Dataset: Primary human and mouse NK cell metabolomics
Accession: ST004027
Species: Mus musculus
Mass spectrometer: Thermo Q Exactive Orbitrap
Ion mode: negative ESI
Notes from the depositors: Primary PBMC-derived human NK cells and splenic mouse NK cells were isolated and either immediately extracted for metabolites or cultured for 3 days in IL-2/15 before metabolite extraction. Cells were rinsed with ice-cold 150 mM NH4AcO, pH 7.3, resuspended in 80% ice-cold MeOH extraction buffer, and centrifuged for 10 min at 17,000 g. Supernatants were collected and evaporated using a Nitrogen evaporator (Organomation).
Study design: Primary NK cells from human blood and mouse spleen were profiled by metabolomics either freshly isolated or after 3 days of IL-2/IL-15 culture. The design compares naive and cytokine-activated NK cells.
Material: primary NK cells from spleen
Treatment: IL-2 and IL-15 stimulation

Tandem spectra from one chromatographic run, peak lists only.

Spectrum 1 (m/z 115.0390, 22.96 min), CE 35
[59.0127, 13] [71.0126, 14] [71.0491, 100] [97.0282, 18] [115.0389, 52]

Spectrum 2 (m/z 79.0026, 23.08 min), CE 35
[60.9919, 100]

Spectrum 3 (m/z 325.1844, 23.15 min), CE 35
[56.9614, 1] [57.9731, 1] [91.0749, 2] [91.0796, 2] [96.8644, 1] [183.0119, 8] [268.1545, 2] [325.1844, 100]

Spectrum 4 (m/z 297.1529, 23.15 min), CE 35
[85.8957, 2] [91.0785, 5] [181.0779, 2] [183.0107, 5] [218.8438, 2] [297.1531, 100]

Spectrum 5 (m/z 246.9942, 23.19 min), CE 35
[60.9919, 100]

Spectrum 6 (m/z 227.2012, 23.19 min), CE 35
[73.0162, 3] [116.0611, 3] [227.2017, 100]

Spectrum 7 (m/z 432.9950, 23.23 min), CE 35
[60.9920, 100]

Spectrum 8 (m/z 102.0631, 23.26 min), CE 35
[57.0334, 8] [59.0125, 4] [60.9919, 50] [89.0357, 4] [102.0631, 100]

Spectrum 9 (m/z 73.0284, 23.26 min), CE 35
[59.0573, 2] [73.0284, 100]

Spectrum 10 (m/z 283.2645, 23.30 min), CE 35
[91.0771, 2] [98.0174, 1] [125.8983, 1] [154.8260, 1] [162.8207, 2] [272.2111, 2] [283.2645, 100]

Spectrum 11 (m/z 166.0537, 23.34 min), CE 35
[68.9946, 5] [79.9562, 37] [80.9641, 4] [166.0536, 100]

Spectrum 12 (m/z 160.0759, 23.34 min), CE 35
[60.9920, 48] [72.9463, 7] [72.9685, 29] [131.1252, 7] [133.0651, 100]

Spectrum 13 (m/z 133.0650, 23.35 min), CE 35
[59.0850, 3] [64.9240, 3] [80.0549, 3] [101.0599, 4] [105.9285, 3] [133.0650, 100]

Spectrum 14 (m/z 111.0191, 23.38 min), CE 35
[65.9973, 3] [83.0490, 3] [111.0190, 100]

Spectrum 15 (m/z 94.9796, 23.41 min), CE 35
[76.9689, 100] [94.9795, 27]

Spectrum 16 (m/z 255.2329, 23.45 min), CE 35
[255.2331, 100]

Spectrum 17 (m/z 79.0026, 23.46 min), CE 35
[58.9926, 4] [60.9920, 100]

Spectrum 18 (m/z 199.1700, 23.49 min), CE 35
[58.9926, 13] [68.9946, 18] [91.0777, 6] [99.0051, 5] [105.0299, 3] [128.9959, 58] [137.0968, 4] [146.9862, 4] [147.0477, 5] [154.9585, 8] [155.1076, 4] [183.2258, 3] [199.1700, 100]

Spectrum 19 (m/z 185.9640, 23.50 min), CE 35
[53.0028, 42] [60.9920, 100] [61.9955, 61] [115.9607, 87] [115.9921, 53] [125.0962, 52]

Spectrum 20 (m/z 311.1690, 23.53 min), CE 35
[56.9452, 2] [60.9922, 3] [91.0754, 4] [102.8840, 3] [112.1530, 3] [183.0118, 8] [265.9404, 3] [274.8824, 7] [311.1687, 100]

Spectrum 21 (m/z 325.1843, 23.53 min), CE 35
[64.9952, 4] [91.0754, 10] [91.0805, 6] [183.0125, 6] [325.1847, 100]

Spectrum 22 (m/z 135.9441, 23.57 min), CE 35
[109.9410, 100] [135.9442, 67]

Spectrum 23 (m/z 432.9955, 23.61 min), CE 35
[60.9919, 100]

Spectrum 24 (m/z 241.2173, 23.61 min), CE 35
[55.0261, 5] [87.0074, 9] [91.0789, 7] [92.8985, 8] [133.8379, 9] [134.1769, 7] [197.1527, 8] [226.2010, 7] [241.2171, 100]

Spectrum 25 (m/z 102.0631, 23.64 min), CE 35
[57.0334, 4] [59.0241, 3] [60.9920, 75] [73.0284, 4] [91.0760, 4] [102.0631, 100]

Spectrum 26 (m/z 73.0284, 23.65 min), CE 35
[58.4062, 1] [63.6098, 2] [73.0284, 100]

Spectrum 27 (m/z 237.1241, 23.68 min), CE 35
[61.9870, 10] [91.0756, 20] [166.0534, 44] [193.1351, 14] [237.1244, 100]

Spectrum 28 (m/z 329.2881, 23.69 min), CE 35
[53.9692, 8] [74.9896, 9] [91.0755, 11] [274.8934, 25] [311.2773, 21] [329.2878, 100]

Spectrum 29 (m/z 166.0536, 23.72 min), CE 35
[68.9946, 4] [79.9562, 35] [80.9641, 3] [166.0536, 100]

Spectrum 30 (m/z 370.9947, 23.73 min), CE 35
[60.9920, 100]

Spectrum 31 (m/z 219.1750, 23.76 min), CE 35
[91.0792, 5] [163.0402, 5] [201.1131, 5] [219.1753, 100]

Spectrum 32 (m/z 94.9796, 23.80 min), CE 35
[76.9689, 100] [94.9796, 24]

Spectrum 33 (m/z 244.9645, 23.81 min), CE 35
[57.0334, 23] [59.0127, 13] [60.9920, 100] [181.1819, 13]

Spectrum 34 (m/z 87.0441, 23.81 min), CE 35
[61.9236, 1] [87.0441, 100]

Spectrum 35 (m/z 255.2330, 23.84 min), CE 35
[255.2331, 100]

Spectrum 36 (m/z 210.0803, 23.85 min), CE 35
[79.9562, 5] [166.0536, 100]

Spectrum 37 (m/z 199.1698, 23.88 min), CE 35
[57.0335, 3] [58.9927, 16] [68.9946, 21] [99.0054, 2] [128.9960, 59] [146.9870, 6] [154.9587, 4] [155.1068, 5] [199.1700, 100]

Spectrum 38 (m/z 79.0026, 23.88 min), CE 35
[58.9926, 5] [60.9920, 100]

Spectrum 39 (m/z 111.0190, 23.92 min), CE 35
[79.9562, 2] [91.0754, 3] [91.0800, 2] [111.0190, 100]

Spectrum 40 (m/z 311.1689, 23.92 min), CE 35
[58.0358, 2] [78.9663, 2] [183.0111, 9] [204.2306, 2] [274.8805, 4] [288.9698, 2] [311.1686, 100]
